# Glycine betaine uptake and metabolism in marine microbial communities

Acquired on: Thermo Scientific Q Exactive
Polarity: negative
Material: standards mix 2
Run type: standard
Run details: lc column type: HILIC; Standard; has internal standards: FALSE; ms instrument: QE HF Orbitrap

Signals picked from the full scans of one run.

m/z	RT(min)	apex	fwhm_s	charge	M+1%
60.9831	11.77	1.2e6	7	-	-
60.9668	11.81	1.2e6	10	-	-
60.9879	11.87	6.8e6	24	-	-
225.0990	11.87	4.5e6	14	1	11
106.0399	11.87	4.0e6	20	-	-
109.0396	11.87	9.7e5	21	-	-
62.9961	11.88	7.6e6	731	-	-
61.0004	11.93	1.4e6	41	-	-
117.0182	11.96	9.9e7	15	1	5
73.0282	11.96	8.2e6	15	1	3
99.0076	11.96	2.1e6	15	-	-
167.9964	11.98	2.6e6	20	-	-
107.0352	11.98	1.4e6	16	-	-
60.9829	11.99	1.2e6	9	-	-
60.9667	12.02	1.4e6	5	-	-
61.0166	12.02	9.0e5	6	-	-
60.9918	12.05	6.7e8	731	1	2
558.0645	12.07	2.1e6	11	-	-
60.9830	12.11	1.3e6	5	-	-
106.0399	12.14	2.6e6	8	-	-
171.0056	12.16	1.1e6	19	-	-
60.9879	12.21	6.4e6	84	-	-
60.0079	12.22	1.9e6	181	-	-
60.9829	12.25	1.3e6	4	-	-
60.9667	12.25	1.3e6	7	-	-
606.0747	12.28	3.0e6	13	1	22
106.0399	12.28	2.9e6	4	-	-
107.0352	12.28	1.2e6	6	-	-
302.5337	12.28	1.1e6	12	2	24
60.9830	12.30	1.3e6	15	-	-
61.0006	12.31	1.3e6	23	-	-
60.9831	12.49	1.3e6	21	-	-
106.0399	12.52	3.6e6	7	-	-
83.0239	12.52	1.4e6	11	-	-
61.0001	12.52	1.3e6	25	-	-
107.0352	12.54	1.5e6	21	-	-
150.9698	12.60	4.2e6	20	-	-
94.9794	12.68	2.0e6	16	-	-
188.9438	12.73	4.9e6	19	-	-
341.1091	12.73	3.7e6	13	1	14
186.9468	12.74	1.4e7	19	-	-
305.0880	12.76	4.0e6	9	1	13
132.0557	12.77	1.2e6	26	-	-
106.0399	12.79	4.7e6	5	1	5
109.0396	12.79	1.3e6	5	-	-
60.9830	12.82	1.3e6	17	-	-
259.0226	12.85	1.3e6	16	1	12
61.0166	12.87	1.0e6	5	-	-
60.9831	12.91	1.3e6	6	-	-
117.0182	12.99	1.1e6	85	-	-
61.0166	13.01	1.5e6	5	-	-
60.9666	13.01	1.4e6	8	-	-
61.0005	13.01	1.4e6	8	-	-
61.0012	13.04	1.3e6	8	-	-
565.0481	13.06	2.7e6	12	-	-
60.9830	13.08	1.3e6	14	-	-
106.0399	13.11	7.8e6	10	-	-
109.0396	13.11	1.9e6	10	-	-
83.0239	13.11	1.7e6	12	-	-
132.0557	13.11	1.5e6	10	-	-
145.0511	13.11	1.0e6	10	-	-
91.0290	13.11	9.6e5	10	-	-
60.9667	13.19	1.4e6	7	-	-
61.0013	13.20	1.2e6	8	-	-
61.9871	13.22	2.2e6	67	-	-
107.0352	13.35	1.8e6	12	-	-
138.9697	13.45	5.7e6	13	1	3
362.0510	13.45	8.7e5	13	-	-
94.9796	13.46	4.9e6	32	-	-
60.9831	13.49	1.4e6	17	-	-
60.9878	13.57	5.9e6	6	-	-
60.9957	13.62	6.4e6	44	-	-
96.9589	13.64	1.1e7	26	-	-
131.0353	13.73	8.8e5	4	-	-
60.9878	13.75	5.8e6	4	-	-
166.9648	13.76	4.7e6	16	1	4
60.9667	13.82	2.1e6	8	-	-
61.0166	13.82	1.2e6	10	-	-
60.9831	13.84	1.5e6	17	-	-
344.0403	13.86	1.1e6	13	-	-
689.0882	13.89	1.8e6	14	1	22
60.9878	13.90	6.8e6	15	-	-
106.0399	13.90	5.8e6	6	-	-
132.0557	13.90	1.5e6	5	-	-
91.0290	13.90	8.9e5	5	-	-
60.9831	13.93	1.3e6	20	-	-
60.9667	14.12	1.3e6	7	-	-
61.0165	14.12	1.0e6	4	-	-
107.0352	14.19	1.5e6	8	-	-
60.9958	14.20	6.1e6	12	-	-
61.0013	14.20	1.1e6	9	-	-
106.0399	14.23	5.2e6	4	-	-
83.0239	14.23	1.4e6	4	-	-
60.9829	14.27	1.2e6	8	-	-
61.0167	14.27	8.7e5	4	-	-
106.0399	14.36	5.1e6	7	-	-
83.0239	14.36	1.7e6	6	-	-
107.0352	14.36	1.6e6	7	-	-
109.0396	14.36	1.4e6	7	-	-
132.0557	14.36	9.0e5	15	-	-
60.9879	14.39	6.2e6	13	-	-
60.9814	14.44	1.0e6	5	-	-
94.9794	14.49	1.6e6	28	-	-
61.0004	14.49	1.4e6	33	-	-
60.9830	14.50	1.2e6	9	-	-
60.9666	14.52	1.5e6	6	-	-
61.0005	14.54	1.4e6	15	-	-
60.9828	14.61	1.1e6	4	-	-
60.9667	14.66	1.7e6	7	-	-
60.9958	14.68	6.1e6	9	-	-
61.0167	14.68	1.4e6	4	-	-
60.9830	14.69	1.3e6	14	-	-
106.0399	14.71	6.2e6	6	1	6
107.0352	14.71	2.0e6	7	-	-
109.0396	14.71	1.6e6	5	-	-
83.0239	14.71	1.4e6	8	-	-
132.0557	14.71	1.2e6	7	-	-
145.0510	14.71	1.1e6	4	-	-
90.9702	14.71	1.1e6	201	-	-
65.0133	14.71	9.6e5	4	-	-
60.9831	14.88	1.3e6	9	-	-
94.9794	14.90	1.4e6	15	-	-
60.9879	14.96	6.2e6	19	-	-
94.9794	14.98	1.5e6	159	-	-
60.9957	15.01	6.4e6	26	-	-
61.0008	15.04	1.3e6	16	-	-
60.9830	15.07	1.3e6	16	-	-
60.9668	15.10	1.8e6	13	-	-
61.0165	15.10	1.4e6	4	-	-
61.0012	15.21	9.7e5	7	-	-
60.9832	15.23	1.1e6	17	-	-
60.9828	15.24	1.2e6	7	-	-
106.0399	15.28	9.4e6	14	-	-
107.0352	15.28	3.3e6	14	-	-
132.0557	15.28	2.1e6	8	-	-
91.0290	15.28	1.4e6	14	-	-
61.0166	15.28	1.3e6	6	-	-
131.0353	15.28	1.0e6	8	-	-
148.0507	15.28	8.7e5	14	-	-
109.0396	15.34	2.7e6	14	-	-
145.0511	15.34	1.4e6	11	1	12
136.0506	15.34	9.5e5	9	-	-
60.9879	15.35	6.0e6	29	-	-
83.0239	15.39	3.0e6	11	-	-
68.0130	15.39	1.2e6	4	-	-
65.0133	15.39	1.0e6	12	-	-
82.0286	15.39	1.0e6	4	-	-
60.9833	15.46	1.3e6	9	-	-
60.9831	15.59	1.2e6	11	-	-
90.9702	15.59	1.1e6	49	-	-
61.0165	15.61	1.1e6	9	-	-
106.0399	15.65	6.9e6	9	-	-
83.0239	15.65	2.7e6	5	-	-
109.0396	15.65	2.5e6	9	-	-
107.0352	15.65	2.4e6	9	-	-
60.9667	15.65	2.0e6	8	-	-
60.0079	15.65	1.7e6	245	-	-
65.0133	15.65	1.3e6	4	-	-
61.0004	15.65	1.3e6	41	-	-
145.0510	15.65	1.2e6	9	-	-
91.0290	15.65	1.2e6	9	-	-
61.0174	15.65	1.0e6	7	-	-
68.0130	15.65	8.7e5	5	-	-
92.0242	15.65	8.7e5	5	-	-
60.9879	15.72	5.9e6	17	-	-
60.9832	15.72	1.4e6	20	-	-
61.9871	15.79	1.7e6	405	-	-
65.0133	15.89	1.1e6	4	-	-
61.0003	15.92	1.3e6	50	-	-
61.0013	16.03	9.8e5	6	-	-
60.9819	16.08	9.5e5	7	-	-
145.0510	16.11	1.3e6	4	-	-
131.0353	16.11	1.2e6	5	-	-
60.9830	16.11	1.2e6	14	-	-
148.0508	16.11	9.3e5	5	-	-
60.9830	16.23	1.1e6	16	-	-
132.0557	16.25	1.2e6	6	-	-
65.0133	16.25	1.1e6	5	-	-
91.0290	16.25	1.1e6	6	-	-
60.9957	16.33	6.1e6	8	-	-
61.0007	16.34	1.3e6	39	-	-
60.9879	16.50	5.6e6	13	-	-
106.0399	16.52	9.4e6	4	-	-
83.0239	16.52	3.5e6	4	-	-
107.0352	16.52	3.2e6	4	-	-
109.0396	16.52	3.0e6	4	1	4
65.0133	16.52	1.8e6	4	-	-
145.0511	16.52	1.7e6	4	-	-
91.0290	16.52	1.6e6	4	-	-
68.0130	16.52	1.6e6	4	-	-
132.0557	16.52	1.4e6	5	-	-
148.0507	16.52	1.1e6	5	-	-
66.0085	16.52	1.0e6	5	-	-
163.0617	16.52	9.7e5	4	-	-
122.0349	16.52	9.7e5	4	-	-
92.0242	16.52	9.5e5	4	-	-
136.0506	16.52	9.4e5	7	-	-
60.9829	16.56	1.3e6	7	-	-
60.9667	16.61	1.1e6	11	-	-
60.9830	16.69	1.1e6	10	-	-
61.0168	16.69	8.8e5	4	-	-
65.0133	16.77	8.9e5	4	-	-
61.9953	16.80	6.8e6	3	-	-
60.9879	16.86	5.3e6	21	-	-
60.9832	16.86	1.1e6	11	-	-
61.0002	16.92	1.1e6	16	-	-
60.9831	16.95	1.1e6	13	-	-
61.0006	16.98	1.1e6	20	-	-
60.9957	17.09	5.7e6	56	1	2
60.9829	17.21	1.1e6	13	-	-
106.0399	17.28	9.0e6	4	1	6
83.0239	17.28	3.4e6	4	-	-
107.0351	17.28	2.8e6	4	-	-
109.0396	17.28	2.6e6	4	-	-
65.0133	17.28	1.8e6	4	-	-
145.0510	17.28	1.7e6	4	-	-
132.0557	17.28	1.4e6	5	-	-
91.0290	17.28	1.4e6	4	-	-
68.0129	17.28	1.3e6	4	-	-
136.0506	17.28	1.1e6	4	-	-
122.0349	17.28	1.0e6	4	-	-
92.0242	17.28	1.0e6	4	-	-
60.9667	17.32	1.8e6	16	-	-
61.0015	17.32	9.8e5	6	-	-
61.0165	17.43	1.3e6	9	-	-
90.9702	17.43	1.2e6	129	-	-
60.9829	17.46	1.2e6	10	-	-
109.0396	17.53	1.8e6	9	-	-
65.0133	17.53	9.6e5	4	-	-
107.0351	17.54	1.7e6	6	-	-
61.0003	17.54	1.2e6	24	-	-
106.0399	17.59	5.4e6	13	-	-
101.0232	17.64	2.4e6	22	-	-
60.9879	17.67	5.5e6	51	-	-
60.9830	17.75	1.2e6	17	-	-
90.9701	17.81	1.1e6	10	-	-
60.9830	17.86	1.2e6	15	-	-
101.0232	18.00	2.3e6	4	-	-
61.0008	18.02	1.2e6	11	-	-
60.9879	18.03	5.6e6	7	-	-
60.9832	18.06	1.2e6	18	-	-
94.9794	18.09	1.0e6	235	-	-
61.0167	18.13	1.1e6	5	-	-
60.9958	18.20	5.6e6	22	-	-
60.9918	18.38	6.2e8	285	1	2
101.0232	18.39	2.8e6	56	1	5
61.0008	18.44	1.3e6	11	-	-
83.0239	18.49	2.2e6	10	-	-
65.0133	18.49	9.5e5	4	-	-
68.0130	18.49	8.9e5	14	-	-
60.9956	18.50	5.9e6	8	-	-
61.0003	18.55	1.3e6	35	-	-
60.9667	18.61	1.5e6	16	-	-
60.9828	18.61	1.2e6	9	-	-
60.9958	18.69	5.1e6	12	-	-
60.9668	18.76	1.5e6	9	-	-
106.0399	18.79	9.7e6	4	-	-
107.0352	18.79	4.0e6	4	-	-
83.0239	18.79	3.3e6	4	-	-
109.0396	18.79	2.8e6	4	-	-
132.0557	18.79	2.0e6	4	-	-
65.0133	18.79	1.8e6	4	-	-
145.0510	18.79	1.5e6	5	-	-
91.0290	18.79	1.5e6	4	-	-
68.0130	18.79	1.3e6	4	-	-
148.0507	18.79	1.3e6	4	-	-
92.0242	18.79	1.1e6	4	-	-
136.0506	18.79	1.1e6	4	-	-
122.0349	18.79	1.1e6	5	-	-
163.0617	18.79	1.1e6	4	-	-
131.0353	18.79	1.1e6	4	-	-
134.0350	18.79	9.8e5	6	-	-
120.0556	18.79	9.2e5	3	-	-
82.0286	18.79	8.8e5	4	-	-
121.0508	18.79	8.7e5	4	-	-
60.9830	18.80	9.9e5	17	-	-
61.0008	18.83	1.3e6	9	-	-
60.9829	18.91	1.1e6	6	-	-
60.9956	18.99	6.3e6	6	-	-
101.0232	18.99	2.4e6	22	1	9
61.0003	18.99	1.2e6	26	-	-
62.9961	19.01	7.1e6	285	-	-
60.9829	19.01	1.4e6	6	-	-
61.0004	19.15	1.3e6	28	-	-
60.9834	19.20	1.1e6	6	-	-
60.9879	19.30	6.6e6	69	-	-
60.9830	19.34	1.3e6	24	-	-
60.9959	19.36	6.0e6	10	-	-
60.9666	19.42	1.2e6	11	-	-
60.9831	19.44	1.2e6	14	-	-
60.0079	19.52	1.8e6	111	1	8
60.9832	19.69	1.0e6	17	-	-
60.9667	19.71	1.6e6	11	-	-
60.9879	19.72	5.8e6	27	-	-
61.0166	19.72	1.5e6	9	-	-
65.0133	19.90	1.4e6	4	-	-
61.0004	19.94	1.3e6	13	-	-
60.9832	20.02	1.1e6	22	-	-
60.9878	20.09	5.7e6	10	-	-
101.0232	20.09	2.1e6	49	-	-
60.9830	20.13	1.3e6	20	-	-
61.0012	20.15	1.1e6	9	-	-
60.9827	20.21	9.7e5	9	-	-
101.0232	20.31	2.0e6	19	-	-
60.9667	20.31	2.0e6	5	-	-
61.0165	20.34	1.1e6	8	-	-
60.9878	20.35	5.6e6	13	-	-
61.0016	20.43	9.7e5	6	-	-
61.0005	20.48	1.2e6	40	-	-
109.0396	20.53	2.0e6	20	-	-
60.9957	20.57	5.5e6	20	-	-
106.0399	20.61	8.0e6	9	1	5
107.0352	20.61	3.5e6	5	-	-
145.0510	20.61	1.6e6	5	-	-
132.0557	20.61	1.6e6	15	-	-
91.0290	20.61	1.5e6	5	-	-
122.0348	20.61	1.1e6	5	-	-
136.0505	20.61	1.0e6	12	-	-
92.0242	20.61	9.6e5	5	-	-
131.0353	20.61	8.9e5	7	-	-
163.0617	20.61	8.8e5	9	-	-
109.0396	20.62	2.8e6	5	1	5
83.0239	20.62	2.7e6	9	-	-
65.0133	20.62	1.2e6	5	-	-
68.0130	20.62	1.2e6	5	-	-
148.0507	20.62	1.1e6	9	-	-
66.0085	20.62	9.5e5	4	-	-
65.0133	20.70	1.2e6	5	-	-
90.9702	20.73	1.4e6	182	-	-
60.9831	20.73	1.2e6	13	-	-
60.9667	20.81	1.5e6	7	-	-
60.9830	20.86	1.1e6	9	-	-
109.0396	20.91	2.9e6	5	-	-
122.0348	20.91	9.7e5	6	-	-
82.0286	20.91	8.8e5	6	-	-
60.9957	20.97	5.6e6	24	-	-
61.0172	21.02	1.4e6	6	-	-
60.9830	21.03	1.2e6	14	-	-
61.0005	21.10	1.2e6	6	-	-
90.9701	21.14	1.4e6	19	-	-
61.0004	21.16	1.3e6	23	-	-
61.0164	21.21	1.2e6	8	-	-
60.9668	21.22	1.8e6	7	-	-
109.0396	21.24	3.2e6	3	-	-
107.0351	21.24	2.6e6	4	-	-
68.0129	21.24	1.1e6	4	-	-
65.0133	21.24	1.1e6	4	-	-
145.0510	21.24	1.1e6	4	-	-
92.0242	21.24	1.0e6	4	-	-
136.0506	21.24	9.9e5	4	-	-
122.0348	21.24	8.9e5	4	-	-
74.9926	21.25	2.0e6	454	-	-
60.0079	21.32	1.6e6	40	1	9
60.9830	21.43	1.2e6	11	-	-
106.0399	21.49	4.4e6	5	-	-
61.0165	21.49	1.0e6	11	-	-
61.0011	21.52	1.1e6	12	-	-
